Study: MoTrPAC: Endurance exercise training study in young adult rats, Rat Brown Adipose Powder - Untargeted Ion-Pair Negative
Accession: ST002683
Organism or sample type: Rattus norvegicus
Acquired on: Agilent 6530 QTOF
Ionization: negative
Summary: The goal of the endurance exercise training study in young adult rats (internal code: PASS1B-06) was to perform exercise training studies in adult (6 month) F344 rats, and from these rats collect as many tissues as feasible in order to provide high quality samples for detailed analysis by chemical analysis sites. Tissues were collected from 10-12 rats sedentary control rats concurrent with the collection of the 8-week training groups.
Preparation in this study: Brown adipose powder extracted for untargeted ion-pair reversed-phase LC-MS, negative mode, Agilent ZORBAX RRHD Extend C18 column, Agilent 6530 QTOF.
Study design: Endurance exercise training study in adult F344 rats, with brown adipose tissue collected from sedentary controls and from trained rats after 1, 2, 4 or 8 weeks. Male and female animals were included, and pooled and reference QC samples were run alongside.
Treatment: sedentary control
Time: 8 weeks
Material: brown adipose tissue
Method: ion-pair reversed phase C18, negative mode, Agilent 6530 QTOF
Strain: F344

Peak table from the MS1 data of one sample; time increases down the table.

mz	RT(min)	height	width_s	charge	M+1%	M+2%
153.869	6.13	5.6e3	16	-	-	-
399.948	6.15	6.8e3	14	-	-	-
124.992	6.15	3.0e3	6	-	-	-
155.866	6.17	4.4e3	15	-	-	-
454.076	6.17	2.7e3	5	-	-	-
72.944	6.18	8.9e3	17	-	-	-
356.099	6.18	3.8e3	5	-	-	-
436.943	6.20	3.1e3	13	-	-	-
70.947	6.22	1.3e4	18	-	-	-
476.959	6.22	7.4e3	7	1	10	-
574.935	6.22	3.5e3	4	-	-	-
378.982	6.23	9.6e3	8	-	-	-
758.971	6.23	5.3e3	6	-	-	-
899.040	6.25	5.6e3	7	1	25	15
654.978	6.25	5.3e3	8	-	-	-
736.988	6.25	5.2e3	6	1	17	-
1012.982	6.25	4.3e3	5	1	17	-
752.954	6.25	3.7e3	6	-	-	-
598.993	6.25	3.5e3	7	-	-	-
936.987	6.25	3.4e3	7	1	33	-
958.973	6.25	2.9e3	26	-	-	-
99.926	6.25	2.8e3	4	-	-	-
774.936	6.25	2.5e3	14	-	-	-
921.023	6.27	8.9e3	6	1	21	-
823.046	6.27	5.9e3	7	1	24	15
660.993	6.27	5.5e3	9	-	-	-
1181.050	6.27	5.0e3	6	1	27	16
915.006	6.27	4.7e3	8	1	24	17
1077.059	6.27	4.4e3	6	1	36	13
132.901	6.27	4.3e3	19	-	-	-
592.976	6.27	4.1e3	7	-	-	-
1018.999	6.27	4.0e3	12	1	19	12
1175.033	6.27	3.7e3	5	-	-	-
1039.111	6.27	3.6e3	5	-	-	-
525.073	6.27	3.1e3	7	-	-	-
458.009	6.27	3.0e3	18	-	-	-
856.948	6.27	2.7e3	7	-	-	-
96.970	6.28	9.9e3	8	-	-	-
1083.074	6.28	8.6e3	6	1	36	15
817.032	6.28	5.3e3	7	1	31	15
1197.017	6.28	3.2e3	6	-	-	-
316.982	6.30	5.2e3	8	-	-	-
78.960	6.30	4.9e3	8	-	-	-
199.001	6.30	2.8e3	8	-	-	-
247.014	6.32	3.0e3	3	-	-	-
217.004	6.32	2.9e3	5	-	-	-
277.025	6.33	3.9e3	4	-	-	-
477.033	6.38	4.2e3	10	1	20	-
358.948	6.40	9.2e3	13	1	16	-
451.050	6.42	2.8e3	6	1	19	-
128.035	6.45	6.2e3	6	-	-	-
313.052	6.47	8.4e3	5	1	12	-
406.318	6.47	4.3e3	6	1	24	-
419.048	6.48	1.1e4	7	1	15	9
325.007	6.48	3.6e3	7	-	-	-
425.068	6.48	3.5e3	4	-	-	-
437.021	6.48	3.0e3	6	-	-	-
277.024	6.50	9.3e3	9	1	14	-
247.014	6.50	9.3e3	13	-	-	-
234.976	6.50	9.1e3	17	1	15	40
547.082	6.50	7.0e3	7	1	18	-
389.038	6.50	6.4e3	7	1	22	-
359.027	6.50	6.2e3	10	-	-	-
531.062	6.50	3.7e3	6	-	-	-
426.995	6.50	3.5e3	8	-	-	-
483.046	6.50	3.2e3	10	-	-	-
350.109	6.50	3.1e3	9	-	-	-
511.079	6.52	8.3e3	5	-	-	-
243.062	6.52	6.7e3	7	-	-	-
505.062	6.52	6.1e3	4	1	30	-
407.012	6.52	6.0e3	7	-	-	-
597.093	6.52	5.5e3	5	-	-	-
481.069	6.52	4.7e3	6	-	-	-
433.006	6.52	4.7e3	6	-	-	-
345.011	6.52	3.9e3	6	-	-	-
569.063	6.52	3.9e3	8	1	30	-
475.052	6.52	3.9e3	5	1	26	-
314.981	6.52	3.3e3	12	-	-	-
385.021	6.52	3.3e3	5	-	-	-
322.115	6.52	2.9e3	5	-	-	-
523.037	6.52	2.5e3	6	-	-	-
517.071	6.53	5.9e3	5	-	-	-
451.056	6.53	4.8e3	5	-	-	-
415.037	6.53	3.0e3	5	-	-	-
402.995	6.53	3.0e3	7	-	-	-
445.044	6.53	3.0e3	5	-	-	-
441.030	6.53	2.6e3	10	-	-	-
318.972	6.53	2.5e3	6	-	-	-
341.025	6.55	1.1e4	14	1	11	-
229.012	6.55	1.0e4	7	-	-	-
329.017	6.55	6.1e3	12	-	-	-
412.053	6.55	3.3e3	15	-	-	-
453.037	6.55	3.0e3	5	-	-	-
371.004	6.55	2.9e3	9	-	-	-
348.974	6.55	2.8e3	10	-	-	-
320.997	6.55	2.5e3	8	-	-	-
489.041	6.57	5.4e3	11	-	-	-
204.966	6.57	4.6e3	12	-	-	-
311.016	6.57	3.8e3	6	-	-	-
336.962	6.57	3.4e3	9	-	-	-
411.021	6.57	3.4e3	15	-	-	-
299.006	6.58	6.8e3	12	-	-	-
579.074	6.58	3.9e3	7	-	-	-
408.992	6.58	3.5e3	10	-	-	-
276.941	6.58	3.5e3	10	-	-	-
266.959	6.58	3.1e3	9	-	-	-
393.017	6.58	3.1e3	5	-	-	-
428.993	6.58	2.8e3	10	-	-	-
469.007	6.58	2.8e3	6	-	-	-
340.994	6.58	2.7e3	7	-	-	-
302.053	6.60	1.3e4	6	-	-	-
371.036	6.60	1.2e4	16	-	-	-
549.063	6.60	8.2e3	7	1	18	-
381.009	6.60	4.8e3	11	-	-	-
286.969	6.60	3.2e3	11	-	-	-
438.995	6.60	3.1e3	11	-	-	-
305.023	6.60	3.0e3	9	-	-	-
374.992	6.60	2.9e3	14	-	-	-
398.982	6.60	2.9e3	13	-	-	-
281.007	6.60	2.8e3	8	-	-	-
306.952	6.60	2.5e3	11	-	-	-
318.977	6.60	2.5e3	8	-	-	-
378.981	6.62	6.5e3	11	-	-	-
316.980	6.62	6.4e3	14	-	-	-
265.043	6.62	6.0e3	6	-	-	-
358.949	6.62	5.5e3	11	-	-	-
571.044	6.62	3.7e3	7	-	-	-
151.026	6.62	2.9e3	5	-	-	-
319.043	6.63	7.8e3	6	-	-	-
391.083	6.63	5.5e3	7	-	-	-
171.028	6.63	4.8e3	12	-	-	-
146.984	6.63	4.1e3	10	-	-	-
191.020	6.63	3.7e3	9	-	-	-
515.105	6.63	3.4e3	5	-	-	-
99.927	6.63	2.7e3	7	-	-	-
346.055	6.63	2.6e3	17	-	-	-
426.021	6.63	2.5e3	12	-	-	-
443.075	6.65	1.1e4	5	-	-	-
505.141	6.65	9.3e3	5	1	37	-
543.095	6.65	8.9e3	5	-	-	-
381.041	6.65	5.6e3	6	-	-	-
383.071	6.65	5.1e3	6	-	-	-
473.085	6.65	4.8e3	5	-	-	-
501.064	6.65	4.8e3	6	-	-	-
511.158	6.65	4.7e3	4	-	-	-
825.106	6.65	4.7e3	4	-	-	-
429.038	6.65	4.2e3	6	-	-	-
399.026	6.65	4.1e3	6	-	-	-
543.050	6.65	4.0e3	6	-	-	-
382.996	6.65	3.9e3	6	-	-	-
711.165	6.65	3.8e3	4	-	-	-
307.068	6.65	3.7e3	7	-	-	-
535.151	6.65	3.7e3	5	-	-	-
667.182	6.65	3.5e3	4	-	-	-
561.074	6.65	3.4e3	9	-	-	-
705.146	6.65	3.3e3	4	-	-	-
349.044	6.65	3.3e3	5	-	-	-
660.995	6.65	3.3e3	8	-	-	-
599.032	6.65	3.0e3	4	-	-	-
449.091	6.65	2.9e3	6	-	-	-
421.012	6.65	2.9e3	5	-	-	-
216.930	6.65	2.9e3	3	-	-	-
847.089	6.65	2.8e3	4	-	-	-
545.099	6.65	2.8e3	4	-	-	-
601.054	6.65	2.8e3	6	-	-	-
94.926	6.65	2.7e3	7	-	-	-
196.896	6.65	2.6e3	6	-	-	-
419.999	6.65	2.5e3	11	-	-	-
442.998	6.65	2.5e3	5	-	-	-
217.004	6.67	1.4e4	13	-	-	-
485.094	6.67	1.3e4	6	1	21	30
249.056	6.67	1.3e4	5	-	-	-
323.041	6.67	1.2e4	6	-	-	-
141.017	6.67	8.0e3	10	-	-	-
123.046	6.67	8.0e3	6	-	-	-
271.038	6.67	7.5e3	5	-	-	-
130.945	6.67	7.5e3	9	-	-	-
59.015	6.67	6.6e3	13	-	-	-
649.209	6.67	6.3e3	5	-	-	-
116.051	6.67	5.3e3	6	-	-	-
379.044	6.67	5.3e3	9	-	-	-
367.090	6.67	5.2e3	6	-	-	-
132.924	6.67	5.0e3	7	-	-	-
509.088	6.67	4.9e3	6	-	-	-
225.065	6.67	4.8e3	5	-	-	-
587.144	6.67	4.4e3	4	-	-	-
263.038	6.67	4.1e3	5	-	-	-
526.110	6.67	4.0e3	4	-	-	-
435.056	6.67	4.0e3	5	-	-	-
92.929	6.67	3.5e3	5	-	-	-
605.053	6.67	3.5e3	7	-	-	-
405.044	6.67	3.4e3	6	-	-	-
135.031	6.67	3.0e3	10	-	-	-
146.046	6.67	3.0e3	6	-	-	-
523.111	6.67	2.8e3	6	-	-	-
132.945	6.67	2.6e3	4	-	-	-
423.017	6.67	2.6e3	7	-	-	-
329.113	6.68	7.4e3	4	-	-	-
461.046	6.68	4.3e3	9	-	-	-
346.297	6.68	3.9e3	15	-	-	-
103.040	6.70	1.2e4	4	-	-	-
421.069	6.70	9.2e3	3	-	-	-
389.145	6.70	6.6e3	5	-	-	-
455.082	6.70	5.2e3	5	-	-	-
495.046	6.70	3.2e3	6	-	-	-
231.028	6.70	3.1e3	5	-	-	-
417.008	6.70	2.9e3	6	-	-	-
426.024	6.70	2.6e3	11	-	-	-
453.018	6.72	1.5e4	5	1	13	-
350.978	6.72	1.0e4	6	-	-	-
283.020	6.72	9.4e3	5	-	-	-
457.111	6.72	9.4e3	5	1	21	-
290.965	6.72	6.8e3	4	-	-	-
484.961	6.72	5.1e3	8	-	-	-
274.992	6.72	3.9e3	6	-	-	-
477.017	6.72	3.5e3	7	-	-	-
550.995	6.72	3.5e3	4	-	-	-
585.057	6.72	3.4e3	4	-	-	-
478.947	6.72	3.4e3	8	-	-	-
672.942	6.72	3.3e3	6	-	-	-
834.997	6.72	2.8e3	6	-	-	-
459.064	6.72	2.7e3	8	-	-	-
591.072	6.72	2.7e3	6	-	-	-
529.004	6.72	2.6e3	4	-	-	-
270.932	6.73	1.4e4	10	1	15	-
253.010	6.73	1.2e4	8	-	-	-
268.978	6.73	8.7e3	8	-	-	-
386.985	6.73	8.3e3	7	-	-	-
819.027	6.73	7.2e3	5	1	17	-
328.996	6.73	6.8e3	7	-	-	-
363.033	6.73	6.1e3	6	-	-	-
656.974	6.73	5.8e3	7	-	-	-
650.959	6.73	4.5e3	6	-	-	-
1022.983	6.73	4.5e3	5	1	32	34
940.973	6.73	4.0e3	8	1	30	-
850.969	6.73	4.0e3	6	-	-	-
401.026	6.73	3.9e3	8	-	-	-
403.038	6.73	3.8e3	4	-	-	-
1013.020	6.73	3.5e3	5	-	-	-
641.001	6.73	3.5e3	5	-	-	-
335.011	6.73	3.4e3	7	-	-	-
503.130	6.73	3.4e3	7	-	-	-
1038.949	6.73	3.2e3	9	-	-	-
1007.008	6.73	3.1e3	6	1	48	-
813.012	6.73	2.8e3	5	-	-	-
470.999	6.73	2.6e3	7	-	-	-
1079.056	6.73	2.5e3	6	-	-	-
797.044	6.75	1.4e4	5	1	22	10
440.989	6.75	1.4e4	6	1	11	-
991.040	6.75	1.0e4	5	1	24	-
634.992	6.75	9.7e3	5	1	18	-
1112.985	6.75	7.6e3	5	1	33	-
828.988	6.75	6.7e3	7	1	26	-
742.968	6.75	6.5e3	5	-	-	-
925.006	6.75	6.4e3	7	-	-	-
250.973	6.75	5.8e3	5	-	-	-
1179.019	6.75	5.8e3	5	1	35	-
675.142	6.75	5.5e3	5	-	-	-
574.966	6.75	5.3e3	6	-	-	-
1016.968	6.75	5.0e3	5	1	31	-
822.971	6.75	4.6e3	6	1	22	-
1185.034	6.75	4.2e3	5	-	-	-
936.963	6.75	3.9e3	4	-	-	-
1163.052	6.75	3.8e3	5	-	-	-
572.952	6.75	3.6e3	4	-	-	-
488.971	6.75	3.3e3	5	-	-	-
560.077	6.75	3.0e3	6	-	-	-
288.944	6.75	2.9e3	6	-	-	-
178.884	6.75	2.8e3	9	-	-	-
744.971	6.75	2.6e3	4	-	-	-
382.050	6.75	2.6e3	6	-	-	-
1097.021	6.77	1.2e4	6	1	22	12
1069.020	6.77	1.1e4	4	1	22	-
1075.037	6.77	1.1e4	4	1	23	-
918.992	6.77	9.9e3	6	1	20	15
746.978	6.77	9.2e3	7	1	13	-
570.954	6.77	9.0e3	5	-	-	-
666.056	6.77	8.1e3	6	1	26	-
1108.976	6.77	6.6e3	4	1	25	48
286.948	6.77	6.1e3	7	-	-	-
914.981	6.77	5.6e3	5	-	-	-
838.073	6.77	5.5e3	5	-	-	-
494.040	6.77	5.2e3	11	-	-	-
470.900	6.77	4.7e3	5	-	-	-
994.986	6.77	4.2e3	5	-	-	-
400.937	6.77	3.9e3	4	-	-	-
1194.996	6.77	3.8e3	5	-	-	-
1188.980	6.77	3.5e3	5	-	-	-
844.954	6.77	3.4e3	7	-	-	-
1032.067	6.77	3.2e3	5	1	38	-
1001.000	6.77	3.0e3	6	-	-	-
467.901	6.77	2.9e3	4	-	-	-
860.052	6.77	2.8e3	7	-	-	-
1130.960	6.77	2.7e3	5	-	-	-
764.949	6.77	2.7e3	6	-	-	-
388.113	6.77	2.6e3	4	-	-	-
398.941	6.78	7.2e3	7	-	-	-
654.115	6.78	6.3e3	6	1	30	-
830.248	6.78	3.8e3	7	1	37	-
592.936	6.78	2.7e3	7	-	-	-
1024.244	6.78	2.7e3	5	-	-	-
848.112	6.78	2.6e3	5	-	-	-
330.974	6.80	1.4e4	5	1	9	40
485.016	6.80	1.2e4	5	-	-	-
373.025	6.80	9.4e3	5	1	12	-
502.988	6.80	5.9e3	4	-	-	-
504.983	6.80	2.9e3	5	-	-	-
482.102	6.82	1.2e4	6	1	21	18
435.021	6.82	8.0e3	4	-	-	-
658.235	6.82	7.5e3	6	1	35	-
491.032	6.82	7.5e3	5	-	-	-
445.052	6.82	7.3e3	4	-	-	-
395.004	6.82	4.0e3	5	-	-	-
389.097	6.82	3.7e3	4	-	-	-
507.002	6.82	3.5e3	9	-	-	-
313.005	6.82	3.2e3	5	-	-	-
437.019	6.82	3.2e3	4	-	-	-
423.065	6.83	1.2e4	4	-	-	-
59.015	6.83	8.4e3	4	-	-	-
261.029	6.83	6.3e3	4	-	-	-
1024.043	6.83	4.4e3	4	-	-	-
254.038	6.90	1.1e4	4	-	-	-
566.016	6.90	1.0e4	4	-	-	-
1136.041	6.90	9.4e3	4	-	-	-
500.997	6.90	6.5e3	4	-	-	-
1073.615	6.90	6.0e3	4	1	77	-
1160.112	6.90	5.4e3	5	1	53	-
1170.594	6.90	5.1e3	4	2	87	-
409.918	6.90	4.3e3	4	-	-	-
738.924	6.90	4.3e3	4	1	54	-
665.970	6.90	4.1e3	4	-	-	-
518.024	6.90	3.9e3	4	-	-	-
840.960	6.90	3.2e3	4	-	-	-
904.987	6.90	3.0e3	4	-	-	-
1182.086	6.90	2.5e3	4	2	104	-
389.941	6.90	2.5e3	4	-	-	-
362.944	6.90	2.5e3	4	-	-	-
942.075	6.92	1.3e4	4	1	39	26
143.024	6.92	1.1e4	4	-	-	-
997.987	6.92	8.7e3	4	-	-	-
128.015	6.92	7.8e3	4	-	-	-
228.063	6.92	6.0e3	4	-	-	-
159.982	6.92	5.2e3	4	-	-	-
1084.605	6.92	4.6e3	4	2	83	-
177.006	6.92	4.5e3	4	-	-	-
1122.595	6.92	4.2e3	4	2	83	-
1133.586	6.92	4.1e3	4	2	115	-
611.045	6.92	3.9e3	10	-	-	-
197.026	6.92	3.4e3	4	-	-	-
128.999	6.92	2.9e3	4	-	-	-
179.018	6.92	2.8e3	4	-	-	-
525.034	6.92	2.7e3	6	-	-	-
737.926	6.92	2.6e3	4	-	-	-
1144.570	6.92	2.5e3	4	1	73	-
498.024	6.93	1.1e4	4	1	15	-
288.020	6.93	1.1e4	4	-	-	-
653.010	6.93	7.3e3	4	1	29	-
1062.016	6.93	7.3e3	4	-	-	-
658.025	6.93	7.0e3	4	-	-	-
999.984	6.93	5.8e3	4	-	-	-
326.940	6.93	5.8e3	4	-	-	-
343.978	6.93	5.3e3	4	-	-	-
690.953	6.93	4.8e3	4	-	-	-
1040.038	6.93	3.8e3	4	1	50	-
260.047	6.93	3.8e3	4	-	-	-
487.147	6.93	3.3e3	4	-	-	-
824.003	6.93	3.2e3	4	-	-	-
980.865	6.93	3.1e3	4	-	-	-
938.051	6.93	3.0e3	4	-	-	-
734.941	6.93	3.0e3	4	-	-	-
61.980	6.93	2.8e3	4	-	-	-
987.037	6.93	2.7e3	10	-	-	-
327.939	6.93	2.5e3	4	-	-	-
536.008	6.95	3.8e3	8	-	-	-
1077.041	6.95	2.9e3	7	-	-	-
167.019	6.97	3.0e3	8	-	-	-
160.062	6.98	6.6e3	5	-	-	-
574.026	6.98	6.4e3	4	-	-	-
568.010	6.98	5.1e3	4	-	-	-
589.995	6.98	4.3e3	5	-	-	-
472.063	6.98	3.7e3	5	-	-	-
442.050	6.98	3.6e3	4	-	-	-
686.021	6.98	3.0e3	6	-	-	-
178.885	6.98	2.9e3	5	-	-	-
658.130	6.98	2.8e3	12	-	-	-
508.029	6.98	2.6e3	10	-	-	-
78.960	7.00	1.4e4	9	-	-	-
304.982	7.00	7.7e3	6	-	-	-
244.961	7.00	6.6e3	6	-	-	-
434.026	7.00	5.0e3	5	-	-	-
423.028	7.00	4.7e3	5	-	-	-
210.911	7.00	4.6e3	6	-	-	-
422.096	7.00	3.9e3	4	-	-	-
596.012	7.00	2.7e3	8	-	-	-
230.945	7.00	2.6e3	8	-	-	-
364.917	7.02	3.3e3	5	-	-	-
294.034	7.02	3.3e3	4	-	-	-
342.933	7.02	3.1e3	5	-	-	-
462.101	7.02	3.0e3	4	-	-	-
290.959	7.03	8.6e3	9	-	-	-
